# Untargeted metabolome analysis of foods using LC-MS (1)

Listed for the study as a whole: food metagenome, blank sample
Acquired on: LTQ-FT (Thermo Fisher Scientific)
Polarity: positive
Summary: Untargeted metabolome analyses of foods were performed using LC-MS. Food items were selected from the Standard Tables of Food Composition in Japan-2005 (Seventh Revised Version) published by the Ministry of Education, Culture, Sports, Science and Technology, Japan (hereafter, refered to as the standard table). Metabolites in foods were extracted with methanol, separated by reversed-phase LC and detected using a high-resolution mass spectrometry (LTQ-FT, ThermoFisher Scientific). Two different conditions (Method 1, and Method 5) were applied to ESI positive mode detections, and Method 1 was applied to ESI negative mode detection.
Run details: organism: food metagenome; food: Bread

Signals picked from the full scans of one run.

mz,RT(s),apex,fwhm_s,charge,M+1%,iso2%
361.285,3471,5.5e4,16,1,23,-
575.248,3481,2.4e4,18,2,72,-
554.345,3494,3.6e4,15,1,24,-
397.306,3494,2.5e4,33,1,23,-
381.311,3500,2.7e4,18,1,21,-
381.311,3542,3.0e4,19,1,21,-
293.211,3558,1.1e5,18,1,17,-
657.457,3558,7.8e4,18,1,36,7
710.369,3558,4.6e4,12,-,-,-
621.436,3558,3.8e4,14,1,49,-
603.426,3558,2.6e4,14,1,34,-
275.200,3558,2.3e4,12,1,32,-
711.376,3560,1.0e5,16,1,33,24
695.404,3560,6.3e4,16,1,38,8
351.214,3560,6.2e4,18,1,19,-
1023.630,3560,4.3e4,16,1,56,19
681.415,3560,2.7e4,16,1,37,-
674.484,3562,4.0e4,16,1,34,-
385.342,3590,9.1e4,20,1,22,-
365.316,3620,9.5e4,18,1,21,-
554.345,3636,3.2e4,18,1,27,-
381.311,3663,2.3e4,35,-,-,-
678.507,3677,2.3e4,184,-,-,-
395.290,3680,2.3e4,31,1,23,-
573.325,3703,3.0e4,11,1,33,-
719.403,3705,4.8e4,14,-,-,-
613.831,3705,2.7e4,14,-,-,-
718.411,3707,4.6e4,14,-,-,-
369.204,3707,2.5e4,11,-,-,-
354.264,3707,2.4e4,11,-,-,-
552.462,3707,2.4e4,12,-,-,-
525.379,3708,7.5e4,7,-,-,-
690.538,3708,4.1e4,9,-,-,-
613.815,3708,3.8e4,7,-,-,-
680.963,3710,6.7e4,14,-,-,-
551.343,3710,6.0e4,18,1,39,-
568.370,3710,2.6e4,18,1,37,-
713.414,3712,4.1e4,27,-,-,-
723.403,3712,3.8e4,12,1,29,18
1011.207,3712,3.1e4,9,-,-,-
424.969,3712,2.5e4,9,-,-,-
680.463,3714,8.6e4,29,2,94,-
690.576,3714,6.2e4,16,-,-,-
853.571,3714,6.1e4,21,2,94,-
614.737,3714,5.2e4,26,-,-,-
789.225,3714,4.7e4,23,-,-,-
362.290,3714,4.5e4,11,-,-,-
552.468,3714,4.0e4,12,-,-,-
561.194,3714,3.8e4,26,-,-,-
295.218,3714,3.3e4,21,-,-,-
424.978,3714,3.1e4,12,-,-,-
855.074,3714,3.0e4,22,1,37,-
460.389,3714,2.8e4,19,-,-,-
515.843,3714,2.7e4,23,-,-,-
483.719,3714,2.5e4,22,-,-,-
425.290,3714,2.4e4,16,-,-,-
699.412,3714,2.4e4,29,1,38,-
502.241,3714,2.3e4,23,-,-,-
920.756,3714,2.3e4,23,-,-,-
674.480,3714,2.2e4,26,-,-,-
1015.691,3715,6.7e4,24,1,53,21
964.820,3715,6.2e4,24,-,-,-
843.093,3715,5.9e4,27,-,-,-
750.201,3715,5.4e4,24,-,-,-
517.716,3715,5.1e4,24,-,-,-
661.453,3715,4.7e4,22,-,-,-
519.210,3715,4.7e4,26,1,31,-
967.414,3715,4.6e4,24,-,-,-
516.972,3715,4.5e4,26,-,-,-
677.018,3715,4.0e4,26,-,-,-
748.640,3715,3.6e4,26,-,-,-
607.440,3715,3.5e4,21,-,-,-
675.747,3715,3.4e4,26,-,-,-
348.269,3715,3.2e4,24,-,-,-
1381.098,3715,3.0e4,24,-,-,-
369.204,3715,2.7e4,10,-,-,-
518.835,3715,2.6e4,24,-,-,-
839.161,3715,2.5e4,24,-,-,-
671.961,3715,2.3e4,24,-,-,-
845.073,3715,2.3e4,27,-,-,-
991.732,3717,6.3e4,21,1,70,18
613.860,3717,6.2e4,7,-,-,-
690.590,3717,6.0e4,7,-,-,-
562.950,3717,5.4e4,26,-,-,-
562.070,3717,5.3e4,26,-,-,-
962.240,3717,5.1e4,26,-,-,-
354.264,3717,5.0e4,20,-,-,-
612.644,3717,4.9e4,27,-,-,-
662.452,3717,4.3e4,21,1,24,-
710.407,3717,4.3e4,24,-,-,-
747.086,3717,4.2e4,24,-,-,-
959.674,3717,3.9e4,26,-,-,-
1124.107,3717,3.9e4,22,-,-,-
560.320,3717,3.6e4,27,-,-,-
846.068,3717,3.5e4,16,1,67,-
552.475,3717,3.5e4,7,-,-,-
610.565,3717,3.2e4,26,-,-,-
563.832,3717,3.2e4,26,-,-,-
481.132,3717,3.0e4,24,-,-,-
571.437,3717,2.9e4,17,1,42,-
424.986,3717,2.5e4,9,-,-,-
277.216,3719,6.7e4,21,1,21,-
1044.644,3719,6.2e4,26,-,-,-
719.405,3719,4.9e4,20,1,48,-
1120.607,3719,4.5e4,22,-,-,-
1127.629,3719,3.8e4,21,-,-,-
715.382,3719,3.4e4,29,1,39,18
1122.355,3719,3.3e4,22,-,-,-
673.218,3719,3.1e4,24,-,-,-
1098.559,3719,3.0e4,29,-,-,-
613.689,3719,2.7e4,24,-,-,-
1125.865,3719,2.5e4,29,-,-,-
615.789,3719,2.3e4,26,-,-,-
482.099,3719,2.3e4,27,-,-,-
479.849,3719,2.3e4,29,-,-,-
845.585,3721,6.9e4,24,2,105,-
613.844,3721,5.1e4,29,-,-,-
1031.687,3721,5.1e4,33,-,-,-
854.573,3721,4.8e4,22,-,-,-
723.403,3721,4.3e4,12,-,-,-
552.462,3721,3.5e4,15,-,-,-
705.455,3721,3.0e4,29,1,43,-
424.974,3721,2.8e4,28,-,-,-
1010.705,3721,2.6e4,19,2,85,-
394.619,3721,2.6e4,24,-,-,-
712.406,3721,2.6e4,23,-,-,-
725.400,3721,2.2e4,19,1,67,67
690.553,3722,5.1e4,10,-,-,-
613.826,3722,4.9e4,7,-,-,-
789.197,3722,3.9e4,7,-,-,-
552.442,3722,3.1e4,7,-,-,-
394.606,3722,2.7e4,8,-,-,-
353.226,3724,3.3e4,8,-,-,-
1097.555,3724,3.2e4,31,-,-,-
550.315,3724,2.6e4,19,-,-,-
685.478,3726,2.8e4,38,-,-,-
426.194,3726,2.6e4,42,-,-,-
397.306,3726,2.4e4,13,-,-,-
613.856,3729,2.9e4,6,-,-,-
365.316,3791,4.0e4,18,1,20,-
379.295,3797,1.1e5,35,1,19,-
512.335,3826,2.9e4,23,1,25,-
536.335,3858,3.0e4,23,1,26,-
480.353,3905,7.7e4,29,1,23,-
510.319,3932,3.8e4,20,1,22,-
655.276,3983,2.4e4,19,1,43,12
381.311,3987,2.5e4,38,1,26,-
298.274,4017,1.0e5,21,1,17,-
313.237,4027,4.6e4,8,1,23,-
295.227,4031,2.3e4,16,1,23,-
348.274,4033,1.2e5,18,1,16,-
353.230,4033,9.5e4,18,1,17,-
715.408,4033,5.5e4,18,1,42,53
1029.679,4033,4.2e4,16,1,58,19
714.401,4033,3.7e4,18,-,-,-
625.468,4033,2.3e4,14,1,40,-
367.332,4050,2.4e4,20,1,22,-
1012.679,4064,2.4e4,16,1,62,24
708.544,4065,3.7e4,27,1,37,-
318.295,4067,3.2e4,23,1,26,-
298.274,4071,2.8e4,17,1,22,-
205.143,4077,3.5e4,34,1,23,-
205.143,4078,6.5e4,26,1,12,-
539.354,4082,3.1e4,34,-,-,-
657.578,4093,2.8e4,15,1,40,9
552.330,4095,1.1e5,22,1,25,4
630.531,4099,4.7e4,19,-,-,-
534.319,4103,3.1e4,23,1,27,-
313.237,4106,4.2e4,33,1,18,-
464.358,4116,4.5e4,39,1,24,4
440.277,4122,2.7e4,26,-,-,-
536.335,4134,3.3e4,24,1,27,-
630.531,4144,2.6e4,24,1,38,-
552.330,4146,6.9e4,26,1,24,4
510.319,4222,3.0e4,23,1,31,5
802.399,4239,2.3e4,21,1,37,12
552.330,4241,2.6e4,36,1,29,-
351.337,4256,4.8e4,25,1,22,2
538.350,4264,2.8e4,25,1,32,-
328.248,4291,6.9e4,20,1,17,-
512.335,4291,3.4e4,26,1,27,-
536.335,4293,5.6e4,63,1,25,-
293.211,4293,3.6e4,20,1,18,-
677.375,4297,2.8e4,20,1,40,8
694.401,4299,3.7e4,18,1,34,-
612.520,4301,1.1e5,18,1,36,7
978.674,4302,5.0e4,16,1,59,18
648.541,4306,4.0e4,21,1,34,7
692.550,4309,5.0e4,23,1,37,10
302.300,4309,3.0e4,14,-,-,-
630.531,4310,2.6e4,23,1,41,-
710.561,4310,2.4e4,21,1,41,11
638.331,4312,5.8e4,31,1,31,10
632.547,4312,2.5e4,23,1,38,-
550.505,4314,2.5e4,17,1,30,-
302.300,4314,2.5e4,13,1,16,-
688.456,4320,6.4e4,19,1,40,8
313.237,4327,4.7e4,28,1,19,-
432.238,4331,2.4e4,28,1,25,-
418.223,4333,6.4e4,28,1,26,-
690.590,4335,2.8e4,25,1,42,16
797.446,4339,2.6e4,15,1,50,12
371.279,4341,9.4e4,19,1,22,-
389.290,4341,7.2e4,19,1,21,3
406.316,4343,5.4e4,21,1,21,-
411.272,4345,6.3e4,21,1,22,-
536.335,4355,1.1e5,24,1,23,3
690.563,4355,5.1e4,175,-,-,-
690.578,4375,2.8e4,10,-,-,-
613.843,4375,2.5e4,6,-,-,-
255.092,4377,3.4e4,15,-,-,-
705.582,4379,4.3e4,278,1,26,-
353.268,4379,4.2e4,17,1,19,-
613.871,4379,4.2e4,8,-,-,-
690.603,4379,4.1e4,7,-,-,-
552.485,4379,2.5e4,11,-,-,-
677.374,4381,6.8e4,17,1,36,13
789.260,4381,3.1e4,13,-,-,-
715.330,4381,2.4e4,18,-,-,-
394.637,4381,2.3e4,13,-,-,-
929.453,4382,1.1e5,14,1,51,20
699.356,4382,8.9e4,20,1,43,9
613.859,4382,5.1e4,11,-,-,-
253.079,4382,4.2e4,11,-,-,-
1120.606,4382,3.8e4,22,-,-,-
1124.107,4382,3.7e4,27,-,-,-
515.321,4382,3.2e4,14,1,32,-
394.629,4382,3.1e4,11,-,-,-
610.564,4382,2.9e4,33,-,-,-
424.986,4382,2.7e4,13,-,-,-
1125.866,4382,2.4e4,22,-,-,-
843.093,4384,5.3e4,29,-,-,-
747.085,4384,3.8e4,29,-,-,-
552.474,4384,3.3e4,9,-,-,-
675.747,4384,2.8e4,33,-,-,-
614.738,4386,5.1e4,29,-,-,-
612.644,4386,4.8e4,29,-,-,-
562.070,4386,4.5e4,31,-,-,-
750.201,4386,4.4e4,29,-,-,-
748.640,4386,3.8e4,26,-,-,-
561.194,4386,3.6e4,29,-,-,-
563.832,4386,3.4e4,27,-,-,-
552.453,4386,3.1e4,9,-,-,-
673.218,4386,2.6e4,29,-,-,-
964.821,4388,5.1e4,31,-,-,-
562.950,4388,4.9e4,29,-,-,-
613.832,4388,4.5e4,16,-,-,-
962.240,4388,4.5e4,29,-,-,-
517.715,4388,4.4e4,29,-,-,-
519.210,4388,4.3e4,29,1,29,-
677.019,4388,4.0e4,29,-,-,-
967.415,4388,3.9e4,31,-,-,-
789.213,4388,3.6e4,16,-,-,-
516.972,4388,3.6e4,29,-,-,-
560.320,4388,3.6e4,29,-,-,-
959.674,4388,3.5e4,27,-,-,-
481.132,4388,2.6e4,29,-,-,-
615.790,4388,2.4e4,29,-,-,-
394.611,4388,2.4e4,16,-,-,-
847.063,4388,2.3e4,29,-,-,-
424.965,4388,2.2e4,14,-,-,-
650.176,4389,7.8e4,16,2,75,-
776.216,4389,4.4e4,18,2,98,-
613.841,4389,4.0e4,14,-,-,-
1127.631,4389,3.2e4,22,-,-,-
1122.354,4389,2.9e4,20,-,-,-
613.689,4389,2.2e4,27,-,-,-
394.604,4391,2.8e4,6,-,-,-
690.539,4400,3.3e4,7,-,-,-
613.816,4400,2.7e4,7,-,-,-
411.272,4404,2.3e4,19,1,24,-
389.290,4413,2.8e4,19,1,26,-
253.086,4448,9.7e4,56,-,-,-
466.293,4448,2.9e4,30,1,26,-
426.262,4483,5.8e4,20,1,18,-
778.399,4497,5.5e4,24,1,36,7
253.086,4499,4.7e4,26,-,-,-
744.554,4513,3.5e4,194,-,-,-
330.264,4515,8.8e4,30,1,17,-
295.227,4515,7.5e4,20,1,15,-
295.227,4525,4.7e4,15,1,18,-
788.510,4529,3.1e4,19,1,38,11
253.086,4531,3.8e4,27,-,-,-
1178.848,4531,2.4e4,23,-,-,-
1154.663,4546,9.1e4,15,1,60,21
701.373,4550,6.8e4,25,1,37,9
499.327,4552,1.1e5,17,1,29,3
517.338,4552,5.3e4,19,1,31,3
1374.806,4552,3.2e4,12,1,75,29
253.086,4558,3.3e4,35,-,-,-
492.309,4562,4.9e4,31,-,-,-
536.335,4571,4.0e4,28,-,-,-
640.326,4577,4.7e4,35,1,36,5
480.309,4615,3.4e4,30,1,23,-
330.264,4619,2.8e4,20,1,19,-
315.253,4629,4.0e4,18,1,16,-
297.242,4629,2.7e4,18,1,20,-
452.277,4633,5.1e4,10,-,-,-
696.393,4640,6.1e4,25,1,34,6
698.366,4640,3.6e4,20,2,80,-
841.446,4640,3.0e4,16,1,46,12
1037.560,4640,2.8e4,20,2,127,-
517.326,4640,2.5e4,20,1,30,-
1357.780,4642,9.0e4,16,1,76,30
452.278,4642,7.0e4,17,1,23,-
1130.665,4642,6.4e4,18,1,59,20
499.327,4642,5.6e4,20,1,34,-
701.373,4644,8.7e4,37,1,39,8
337.274,4644,3.7e4,16,-,-,-
710.434,4644,2.5e4,21,1,30,11
706.351,4644,2.4e4,21,2,65,-
490.293,4667,5.4e4,23,1,26,-
322.274,4673,3.1e4,24,1,18,-
279.232,4679,3.6e4,22,1,26,-
667.447,4681,7.0e4,18,1,35,10
332.280,4681,3.9e4,15,1,15,-
629.499,4681,3.8e4,16,1,34,13
685.420,4681,2.7e4,24,1,37,-
297.242,4683,6.3e4,24,1,22,-
337.235,4683,5.6e4,24,1,18,-
683.419,4683,2.5e4,18,1,37,-
691.567,4684,2.6e4,182,-,-,-
616.346,4688,4.5e4,34,1,30,-
330.337,4698,2.3e4,20,1,23,-
452.278,4701,4.0e4,22,1,23,-
295.227,4715,7.3e4,16,1,18,-
330.264,4715,5.8e4,22,1,17,-
997.628,4721,6.2e4,22,1,51,18
518.313,4723,1.2e5,26,-,-,-
609.473,4724,3.8e4,18,1,36,-
1220.897,4724,2.5e4,31,1,72,30
854.555,4726,2.3e4,20,1,50,15
1195.828,4726,2.3e4,34,-,-,-
629.500,4728,2.8e4,16,1,47,-
297.243,4730,3.4e4,22,1,18,-
995.613,4741,8.5e4,19,1,50,18
655.391,4741,2.7e4,19,1,31,-
478.268,4745,2.3e4,9,-,-,-
1132.681,4747,3.8e4,17,1,61,23
732.391,4748,2.7e4,20,1,36,-
650.477,4750,2.2e4,251,-,-,-
337.274,4754,3.9e4,22,1,23,-
1180.865,4756,3.5e4,36,-,-,-
520.268,4759,3.1e4,30,-,-,-
691.567,4773,2.7e4,56,-,-,-
789.550,4783,3.8e4,184,-,-,-
935.612,4788,1.0e5,20,1,42,13
788.546,4788,8.3e4,184,-,-,-
440.278,4788,3.7e4,19,1,25,-
1170.881,4788,2.9e4,26,1,55,21
468.299,4796,3.7e4,35,1,25,-
295.227,4799,3.1e4,16,1,20,-
518.295,4799,2.3e4,9,-,-,-
468.288,4803,2.3e4,20,-,-,-
852.539,4805,2.2e4,16,1,50,19
540.307,4806,3.7e4,11,-,-,-
504.310,4806,3.0e4,28,1,21,-
985.577,4806,2.6e4,25,1,60,-
1133.669,4808,3.5e4,25,1,59,24
103.667,4808,2.3e4,11,-,-,-
1220.901,4810,7.3e4,33,-,-,-
1021.632,4810,3.5e4,25,1,65,20
985.608,4812,6.5e4,7,-,-,-
540.308,4812,4.5e4,15,1,23,-
1196.835,4814,5.8e4,31,-,-,-
690.553,4814,5.0e4,18,-,-,-
1062.606,4814,3.8e4,17,2,67,-
1054.621,4814,2.5e4,15,2,90,-
789.221,4816,3.1e4,7,-,-,-
795.960,4816,2.9e4,17,2,115,-
1035.533,4817,6.4e4,12,-,-,-
1221.904,4817,5.6e4,30,1,41,-
1206.884,4817,4.3e4,31,1,67,27
521.333,4817,4.2e4,38,1,22,-
537.299,4817,3.2e4,24,2,77,-
394.611,4817,2.5e4,42,-,-,-
1038.636,4819,5.1e4,20,1,19,-
613.825,4819,4.1e4,13,-,-,-
103.667,4819,2.8e4,10,-,-,-
552.443,4819,2.8e4,38,-,-,-
424.958,4819,2.5e4,7,-,-,-
394.605,4819,2.3e4,8,-,-,-
1195.831,4820,7.6e4,39,-,-,-
1036.544,4820,6.9e4,29,1,41,-
1035.690,4820,5.1e4,22,1,52,-
1197.838,4820,2.6e4,31,1,25,-
424.963,4820,2.4e4,36,-,-,-
519.340,4822,5.7e4,24,1,21,-
789.234,4825,2.5e4,17,-,-,-
1472.909,4830,3.9e4,14,1,83,34
519.340,4830,3.3e4,18,-,-,-
689.551,4832,7.9e4,20,-,-,-
1035.543,4832,6.9e4,19,-,-,-
1348.911,4832,2.7e4,43,-,-,-
995.517,4834,7.7e4,24,1,52,14
460.282,4834,3.0e4,23,-,-,-
460.383,4834,2.6e4,24,-,-,-
1343.877,4834,2.6e4,36,-,-,-
671.962,4834,2.5e4,49,-,-,-
614.737,4836,6.6e4,47,-,-,-
